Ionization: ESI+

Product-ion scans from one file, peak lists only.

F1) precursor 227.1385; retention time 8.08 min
BEGIN PEAKS
212.095  100%
90.091  11%
123.011  7%
END PEAKS

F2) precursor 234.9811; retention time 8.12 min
BEGIN PEAKS
200.104  100%
156.087  96%
155.111  16%
171.119  10%
142.108  6%
127.089  5%
182.094  4%
END PEAKS

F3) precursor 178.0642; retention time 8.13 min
BEGIN PEAKS
108.042  100%
172.040  81%
172.097  9%
172.061  5%
END PEAKS

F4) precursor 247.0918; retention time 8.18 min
BEGIN PEAKS
229.154  100%
229.118  9%
END PEAKS

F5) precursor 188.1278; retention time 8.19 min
BEGIN PEAKS
178.123  100%
178.009  49%
118.972  38%
178.065  26%
119.049  19%
134.027  14%
159.998  10%
161.038  9%
178.086  6%
88.022  6%
132.003  6%
END PEAKS

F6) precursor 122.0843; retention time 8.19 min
BEGIN PEAKS
119.090  100%
91.054  78%
119.049  34%
END PEAKS

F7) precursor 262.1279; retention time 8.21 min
BEGIN PEAKS
138.938  100%
136.940  54%
END PEAKS

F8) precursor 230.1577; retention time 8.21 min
BEGIN PEAKS
215.139  100%
215.094  20%
END PEAKS

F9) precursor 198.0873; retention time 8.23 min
BEGIN PEAKS
124.938  100%
185.990  9%
167.980  8%
142.948  4%
END PEAKS

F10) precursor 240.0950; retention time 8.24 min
BEGIN PEAKS
84.081  100%
129.102  10%
189.069  8%
END PEAKS

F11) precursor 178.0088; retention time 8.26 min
BEGIN PEAKS
171.119  100%
171.063  42%
142.108  30%
171.108  15%
140.092  5%
END PEAKS

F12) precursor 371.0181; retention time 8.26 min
BEGIN PEAKS
249.095  100%
320.114  59%
320.133  28%
320.169  13%
320.151  6%
303.105  5%
END PEAKS

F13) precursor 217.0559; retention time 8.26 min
BEGIN PEAKS
141.102  100%
84.081  74%
130.086  12%
204.134  9%
END PEAKS

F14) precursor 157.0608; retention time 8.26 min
BEGIN PEAKS
148.097  100%
102.091  18%
106.904  4%
END PEAKS

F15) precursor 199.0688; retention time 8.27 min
BEGIN PEAKS
187.072  100%
187.108  44%
END PEAKS

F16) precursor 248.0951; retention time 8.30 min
BEGIN PEAKS
230.102  100%
230.140  99%
182.081  50%
200.092  44%
212.092  34%
100.076  10%
230.248  8%
189.113  6%
END PEAKS

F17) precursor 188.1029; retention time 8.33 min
BEGIN PEAKS
178.008  100%
178.122  85%
119.049  14%
120.003  10%
178.159  8%
END PEAKS

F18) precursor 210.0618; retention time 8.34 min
BEGIN PEAKS
155.084  100%
199.101  26%
156.087  26%
154.108  21%
126.085  15%
181.090  8%
127.089  8%
END PEAKS

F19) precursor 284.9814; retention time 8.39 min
BEGIN PEAKS
262.164  100%
85.028  25%
145.049  22%
244.117  8%
262.128  8%
216.123  6%
END PEAKS

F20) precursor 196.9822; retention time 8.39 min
BEGIN PEAKS
75.076  100%
185.127  81%
122.084  77%
138.105  31%
167.104  26%
120.095  9%
185.077  9%
77.091  7%
167.116  4%
END PEAKS

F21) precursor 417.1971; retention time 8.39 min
BEGIN PEAKS
353.022  100%
116.070  35%
191.102  17%
233.113  10%
325.027  8%
281.038  8%
317.134  6%
353.156  4%
END PEAKS

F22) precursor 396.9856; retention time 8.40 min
BEGIN PEAKS
295.044  100%
313.055  82%
251.055  70%
339.034  45%
269.065  30%
233.044  29%
277.033  22%
336.071  10%
318.060  9%
274.070  9%
225.075  9%
207.065  8%
253.033  6%
292.080  5%
END PEAKS

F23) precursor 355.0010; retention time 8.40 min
BEGIN PEAKS
291.105  100%
309.116  47%
264.109  8%
END PEAKS

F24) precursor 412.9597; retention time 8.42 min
BEGIN PEAKS
186.995  100%
104.992  80%
268.998  8%
END PEAKS

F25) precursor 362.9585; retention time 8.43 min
BEGIN PEAKS
169.986  100%
END PEAKS

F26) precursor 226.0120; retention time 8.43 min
BEGIN PEAKS
134.085  100%
134.097  28%
122.097  20%
122.085  19%
152.108  13%
75.076  11%
210.150  10%
168.077  9%
192.127  6%
210.113  6%
END PEAKS

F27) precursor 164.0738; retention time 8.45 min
BEGIN PEAKS
160.035  100%
160.097  14%
114.091  4%
END PEAKS

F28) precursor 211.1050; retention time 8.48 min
BEGIN PEAKS
200.040  100%
140.995  21%
200.068  19%
END PEAKS

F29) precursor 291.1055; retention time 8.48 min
BEGIN PEAKS
104.992  100%
105.995  50%
187.999  18%
186.995  9%
END PEAKS

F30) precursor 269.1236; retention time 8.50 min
BEGIN PEAKS
80.948  100%
104.992  77%
186.995  6%
162.951  4%
END PEAKS

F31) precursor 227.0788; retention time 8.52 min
BEGIN PEAKS
212.095  100%
END PEAKS

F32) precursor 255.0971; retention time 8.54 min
BEGIN PEAKS
234.077  100%
144.993  94%
112.073  22%
187.114  8%
END PEAKS

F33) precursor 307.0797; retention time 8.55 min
BEGIN PEAKS
286.128  100%
209.044  67%
85.028  46%
227.055  40%
125.023  16%
286.175  6%
END PEAKS

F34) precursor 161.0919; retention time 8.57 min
BEGIN PEAKS
156.042  100%
130.063  11%
END PEAKS

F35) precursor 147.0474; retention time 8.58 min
BEGIN PEAKS
143.073  100%
116.062  6%
142.065  6%
115.054  4%
END PEAKS

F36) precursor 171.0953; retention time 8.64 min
BEGIN PEAKS
163.053  100%
145.069  20%
98.032  20%
122.027  18%
100.021  18%
163.079  17%
105.000  15%
117.048  15%
85.028  13%
76.021  13%
146.027  12%
86.990  9%
97.028  9%
116.042  7%
END PEAKS

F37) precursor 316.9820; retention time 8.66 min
BEGIN PEAKS
291.105  100%
264.109  5%
END PEAKS

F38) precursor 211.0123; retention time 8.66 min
BEGIN PEAKS
200.041  100%
END PEAKS

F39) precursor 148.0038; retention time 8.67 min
BEGIN PEAKS
144.102  100%
END PEAKS

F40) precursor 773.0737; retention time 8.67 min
BEGIN PEAKS
104.107  100%
258.109  36%
381.012  18%
184.073  5%
END PEAKS

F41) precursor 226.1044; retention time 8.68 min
BEGIN PEAKS
211.117  100%
176.079  23%
194.090  21%
166.095  15%
193.106  10%
152.068  5%
END PEAKS

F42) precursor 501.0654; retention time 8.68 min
BEGIN PEAKS
186.995  100%
104.992  46%
268.998  27%
END PEAKS

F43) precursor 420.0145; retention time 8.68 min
BEGIN PEAKS
196.982  100%
181.008  23%
178.972  11%
162.998  5%
END PEAKS

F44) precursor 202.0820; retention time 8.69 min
BEGIN PEAKS
162.055  100%
190.050  68%
END PEAKS

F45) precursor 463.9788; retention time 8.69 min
BEGIN PEAKS
371.997  100%
325.992  43%
282.002  29%
242.007  28%
240.028  27%
198.018  17%
256.023  12%
328.007  12%
284.018  8%
216.028  4%
END PEAKS

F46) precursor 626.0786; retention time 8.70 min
BEGIN PEAKS
461.190  100%
451.205  79%
479.332  66%
479.200  57%
338.277  38%
298.127  13%
297.123  9%
420.258  8%
337.273  7%
86.096  6%
234.077  6%
433.194  4%
END PEAKS

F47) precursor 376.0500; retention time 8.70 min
BEGIN PEAKS
330.263  100%
85.028  69%
271.190  35%
END PEAKS

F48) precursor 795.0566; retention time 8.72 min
BEGIN PEAKS
104.107  100%
258.109  39%
236.014  9%
351.064  8%
END PEAKS

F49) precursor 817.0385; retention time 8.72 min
BEGIN PEAKS
120.003  100%
202.006  10%
284.009  7%
186.995  6%
104.992  5%
END PEAKS

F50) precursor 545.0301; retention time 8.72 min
BEGIN PEAKS
136.940  100%
218.943  22%
234.917  10%
END PEAKS

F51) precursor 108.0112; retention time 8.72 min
BEGIN PEAKS
97.209  100%
82.519  57%
77.520  50%
102.820  43%
END PEAKS

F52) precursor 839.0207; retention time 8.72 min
BEGIN PEAKS
619.488  100%
339.250  48%
END PEAKS

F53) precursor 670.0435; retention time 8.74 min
BEGIN PEAKS
502.295  100%
484.284  81%
466.274  76%
361.273  15%
459.247  4%
171.117  4%
END PEAKS

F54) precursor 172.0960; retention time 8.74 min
BEGIN PEAKS
120.966  100%
164.045  11%
164.008  10%
END PEAKS

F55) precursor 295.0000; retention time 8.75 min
BEGIN PEAKS
152.070  100%
141.066  11%
273.108  5%
273.083  4%
END PEAKS

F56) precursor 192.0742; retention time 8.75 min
BEGIN PEAKS
184.074  100%
86.096  22%
125.000  12%
END PEAKS

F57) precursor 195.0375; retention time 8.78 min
BEGIN PEAKS
184.133  100%
113.107  11%
END PEAKS

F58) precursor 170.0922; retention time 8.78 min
BEGIN PEAKS
162.113  100%
103.039  15%
END PEAKS

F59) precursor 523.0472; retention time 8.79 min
BEGIN PEAKS
402.210  100%
384.063  9%
241.127  6%
174.091  6%
175.095  5%
402.299  4%
END PEAKS

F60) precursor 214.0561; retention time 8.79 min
BEGIN PEAKS
203.081  100%
END PEAKS
